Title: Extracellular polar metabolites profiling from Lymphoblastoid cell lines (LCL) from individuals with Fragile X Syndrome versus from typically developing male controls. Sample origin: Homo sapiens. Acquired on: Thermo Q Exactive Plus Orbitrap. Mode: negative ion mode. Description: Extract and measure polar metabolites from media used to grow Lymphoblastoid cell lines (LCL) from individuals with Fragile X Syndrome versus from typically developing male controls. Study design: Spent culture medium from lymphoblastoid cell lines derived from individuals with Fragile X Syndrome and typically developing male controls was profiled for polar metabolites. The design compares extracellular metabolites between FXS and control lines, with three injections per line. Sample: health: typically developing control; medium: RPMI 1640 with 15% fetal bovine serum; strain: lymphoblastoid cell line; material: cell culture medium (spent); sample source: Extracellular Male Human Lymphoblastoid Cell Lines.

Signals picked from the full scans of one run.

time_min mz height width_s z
15.39 117.020 8.4e4 15 -
15.39 174.078 7.9e4 22 -
15.39 160.062 7.9e4 20 -
15.39 203.057 7.8e4 15 -
15.39 200.093 7.7e4 16 -
15.39 161.082 7.6e4 23 -
15.39 142.040 7.6e4 16 -
15.39 172.051 7.5e4 15 -
15.39 156.056 7.5e4 15 -
15.39 226.073 7.4e4 3 -
15.39 212.094 7.3e4 22 -
15.39 193.072 7.0e4 22 -
15.39 176.057 7.0e4 18 -
15.39 151.061 7.0e4 29 -
15.39 243.100 6.8e4 6 -
15.39 230.104 6.8e4 7 -
15.39 204.088 6.7e4 16 -
15.39 203.093 6.5e4 22 -
15.39 241.084 6.4e4 14 -
15.39 132.019 6.4e4 20 -
15.39 143.035 6.0e4 10 -
15.39 182.046 6.0e4 10 -
15.39 135.019 5.8e4 20 -
15.39 115.029 5.7e4 13 -
15.39 190.061 5.6e4 13 -
15.39 212.057 5.6e4 13 -
15.39 144.019 5.3e4 6 -
15.39 217.073 5.0e4 19 -
15.39 218.068 5.0e4 15 -
15.39 223.073 5.0e4 6 -
15.39 165.077 5.0e4 20 -
15.39 176.082 4.7e4 18 -
15.40 230.068 5.1e4 7 -
15.42 216.089 1.2e5 20 -
15.54 164.082 8.1e4 23 -
15.54 255.100 6.0e4 3 -
15.56 117.927 4.5e5 57 -
15.56 95.979 2.5e5 70 -
15.64 228.089 9.7e4 3 1
15.64 210.078 8.3e4 6 -
15.64 137.046 6.2e4 6 -
15.64 115.014 5.0e4 6 -
15.66 91.021 2.7e5 56 -
15.78 201.905 4.7e4 72 -
15.81 201.077 9.2e4 10 -
15.81 200.093 6.0e4 10 -
15.83 134.893 4.0e5 29 -
15.86 214.073 9.1e4 10 -
15.86 161.913 7.2e4 107 -
15.86 156.056 5.7e4 10 -
15.86 164.082 5.6e4 6 -
15.86 185.046 5.2e4 10 -
15.86 169.051 4.9e4 7 -
15.93 116.024 1.6e5 20 -
15.93 96.976 1.4e5 9 -
15.93 147.030 1.1e5 12 -
15.93 205.072 1.0e5 18 -
15.93 228.089 1.0e5 6 -
15.93 226.073 8.0e4 4 -
15.93 212.094 7.5e4 20 -
15.93 162.077 7.5e4 19 -
15.93 137.046 7.2e4 12 -
15.93 243.100 7.1e4 4 -
15.93 229.084 6.2e4 4 -
15.93 244.084 5.8e4 4 -
15.93 232.084 5.8e4 7 -
15.93 176.082 5.5e4 15 -
15.93 143.035 5.4e4 16 -
15.93 239.105 5.3e4 4 -
15.95 143.107 3.5e5 10 -
15.95 89.013 5.5e4 16 -
16.00 94.003 8.7e4 26 -
16.05 117.927 4.6e5 18 -
16.05 143.107 3.8e5 7 -
16.07 130.086 4.6e5 4 -
16.17 143.107 3.8e5 6 -
16.17 115.075 3.2e5 79 -
16.20 91.029 3.7e5 7 -
16.20 94.992 3.2e5 4 -
16.32 117.927 4.5e5 12 -
